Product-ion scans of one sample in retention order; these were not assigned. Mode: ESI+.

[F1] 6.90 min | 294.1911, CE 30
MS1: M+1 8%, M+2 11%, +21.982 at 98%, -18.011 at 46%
63.805 = 81
69.836 = 84
98.158 = 78
104.464 = 100
106.502 = 74
136.490 = 88

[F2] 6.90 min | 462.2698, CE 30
59.061 = 41
60.049 = 30
88.112 = 100
91.077 = 30
102.128 = 59
200.032 = 37
387.339 = 32

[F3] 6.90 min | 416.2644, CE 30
60.681 = 22
65.332 = 21
66.663 = 26
72.013 = 22
76.200 = 20
80.699 = 22
88.112 = 100
102.127 = 36
225.368 = 27
393.622 = 25

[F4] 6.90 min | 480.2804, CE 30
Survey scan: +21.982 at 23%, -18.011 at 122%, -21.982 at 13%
59.060 = 52
88.112 = 100
97.065 = 43
130.094 = 43
135.064 = 38
146.098 = 40
150.139 = 39
163.081 = 39

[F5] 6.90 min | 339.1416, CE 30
58.133 = 100

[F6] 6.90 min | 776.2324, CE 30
184.073 = 100
185.077 = 10
185.791 = 7
223.065 = 16
281.053 = 11
285.009 = 16
299.062 = 18
355.070 = 53
359.031 = 22
371.104 = 8

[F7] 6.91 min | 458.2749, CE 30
61.278 = 32
76.493 = 32
88.112 = 100
196.928 = 33
229.778 = 32

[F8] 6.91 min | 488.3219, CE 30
88.112 = 100
91.021 = 27
127.027 = 29
167.827 = 29

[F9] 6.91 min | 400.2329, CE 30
77.275 = 37
86.273 = 26
88.112 = 100
198.630 = 26
204.279 = 26
221.426 = 28
349.225 = 27

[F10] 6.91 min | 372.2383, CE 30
63.964 = 29
84.002 = 28
88.112 = 100
102.128 = 45
200.195 = 30
230.840 = 33

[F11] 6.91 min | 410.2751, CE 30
61.380 = 78
68.701 = 72
102.399 = 100
162.553 = 78
179.557 = 87
243.271 = 83
266.549 = 88
282.506 = 86
369.248 = 78

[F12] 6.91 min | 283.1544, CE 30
55.665 = 82
60.291 = 84
61.101 = 89
61.922 = 96
64.337 = 84
79.771 = 100
151.690 = 87

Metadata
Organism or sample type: Caenorhabditis elegans
Mass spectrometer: Thermo Orbitrap ID-X Tribrid
Time: day 1 adult
Method: positive mode lipidomics, C18
Medium: NGM plates with OP50, 51 mM NaCl
Genotype: osm-8(dr170) mutant
Material: whole worms (day 1 adults)
Sample: sample source: C.Elegans tissue
Title: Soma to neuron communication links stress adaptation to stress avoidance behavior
